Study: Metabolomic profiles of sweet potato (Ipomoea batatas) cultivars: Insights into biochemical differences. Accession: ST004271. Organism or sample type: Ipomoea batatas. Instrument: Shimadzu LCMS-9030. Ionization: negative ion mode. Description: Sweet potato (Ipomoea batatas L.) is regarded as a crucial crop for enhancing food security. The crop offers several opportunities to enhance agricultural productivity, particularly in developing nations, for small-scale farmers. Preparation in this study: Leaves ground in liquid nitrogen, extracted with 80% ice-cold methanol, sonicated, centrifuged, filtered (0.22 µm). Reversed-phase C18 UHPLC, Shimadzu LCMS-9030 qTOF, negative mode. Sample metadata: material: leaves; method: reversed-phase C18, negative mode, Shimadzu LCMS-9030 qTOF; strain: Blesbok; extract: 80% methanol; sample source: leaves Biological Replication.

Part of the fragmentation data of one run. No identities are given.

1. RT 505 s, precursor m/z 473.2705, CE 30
masses = [305.2479]
heights = [1.000]

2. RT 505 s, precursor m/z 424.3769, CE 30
masses = [185.0212, 255.2332, 256.2366, 256.3212]
heights = [0.013, 0.279, 1.000, 0.021]

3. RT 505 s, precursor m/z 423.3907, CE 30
masses = [110.9849, 167.0111, 185.0225, 255.2330]
heights = [0.011, 0.011, 0.016, 1.000]

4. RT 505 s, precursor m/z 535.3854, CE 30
masses = [489.3841]
heights = [1.000]

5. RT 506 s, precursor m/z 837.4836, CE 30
masses = [837.4816]
heights = [1.000]

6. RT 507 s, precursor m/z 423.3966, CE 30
masses = [110.9851, 185.0222, 255.2331]
heights = [0.011, 0.011, 1.000]

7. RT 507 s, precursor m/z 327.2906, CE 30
masses = [281.2864]
heights = [1.000]

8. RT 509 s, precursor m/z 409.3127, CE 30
masses = [409.3130]
heights = [1.000]

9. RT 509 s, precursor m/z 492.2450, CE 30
masses = [255.2306, 256.2362]
heights = [0.207, 1.000]

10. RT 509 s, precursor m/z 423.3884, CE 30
masses = [167.0114, 185.0225, 255.2331, 255.3199]
heights = [0.010, 0.018, 1.000, 0.015]

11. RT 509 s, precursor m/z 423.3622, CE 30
masses = [185.0215, 255.2331, 255.3197]
heights = [0.022, 1.000, 0.017]

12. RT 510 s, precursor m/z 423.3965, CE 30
masses = [167.0118, 185.0219, 255.2331, 255.3202]
heights = [0.011, 0.012, 1.000, 0.011]

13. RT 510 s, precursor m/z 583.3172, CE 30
masses = [225.0080, 583.3160]
heights = [0.108, 1.000]

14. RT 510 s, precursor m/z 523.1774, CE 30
masses = [178.8841, 193.9077, 194.9150, 523.1776]
heights = [0.557, 0.651, 1.000, 0.970]

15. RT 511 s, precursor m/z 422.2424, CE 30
masses = [161.5762, 185.0227]
heights = [0.200, 1.000]

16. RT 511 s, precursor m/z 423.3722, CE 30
masses = [167.0113, 185.0224, 255.2330, 255.3195]
heights = [0.017, 0.017, 1.000, 0.018]

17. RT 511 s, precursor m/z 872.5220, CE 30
masses = [100.8541, 100.9334, 130.9438, 678.0683]
heights = [0.025, 0.509, 1.000, 0.016]

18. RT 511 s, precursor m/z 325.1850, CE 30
masses = [119.0522, 183.0123, 325.1867]
heights = [0.159, 1.000, 0.725]

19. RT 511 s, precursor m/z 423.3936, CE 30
masses = [110.9852, 167.0114, 185.0224, 255.2331, 255.3203]
heights = [0.016, 0.016, 0.012, 1.000, 0.012]

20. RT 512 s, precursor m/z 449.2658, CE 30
masses = [281.2486]
heights = [1.000]

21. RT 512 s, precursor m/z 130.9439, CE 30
masses = [100.9322]
heights = [1.000]

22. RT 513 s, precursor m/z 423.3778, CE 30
masses = [110.9851, 167.0114, 255.2331, 255.3197]
heights = [0.019, 0.031, 1.000, 0.019]

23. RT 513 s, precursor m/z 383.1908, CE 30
masses = [116.9286]
heights = [1.000]

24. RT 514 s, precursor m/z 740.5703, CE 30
masses = [119.0344, 560.5111, 578.5101, 740.5775]
heights = [0.504, 1.000, 0.830, 0.849]

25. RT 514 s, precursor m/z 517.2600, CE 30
masses = [159.0849, 168.7094, 281.2487]
heights = [0.522, 0.176, 1.000]

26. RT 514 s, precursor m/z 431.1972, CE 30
masses = [108.9406, 289.1479, 337.1693]
heights = [0.271, 1.000, 0.556]

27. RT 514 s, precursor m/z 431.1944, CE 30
masses = [102.9331, 289.1466]
heights = [0.877, 1.000]

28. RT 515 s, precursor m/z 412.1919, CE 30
masses = [101.9412, 283.2640]
heights = [0.252, 1.000]

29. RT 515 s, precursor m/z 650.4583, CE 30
masses = [283.2669, 366.1874, 506.6136, 601.2413, 650.4587]
heights = [0.133, 1.000, 0.041, 0.062, 0.809]

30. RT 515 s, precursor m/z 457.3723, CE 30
masses = [145.0291, 216.2727, 313.2591, 385.3144, 457.3684]
heights = [0.198, 0.113, 0.121, 1.000, 0.237]
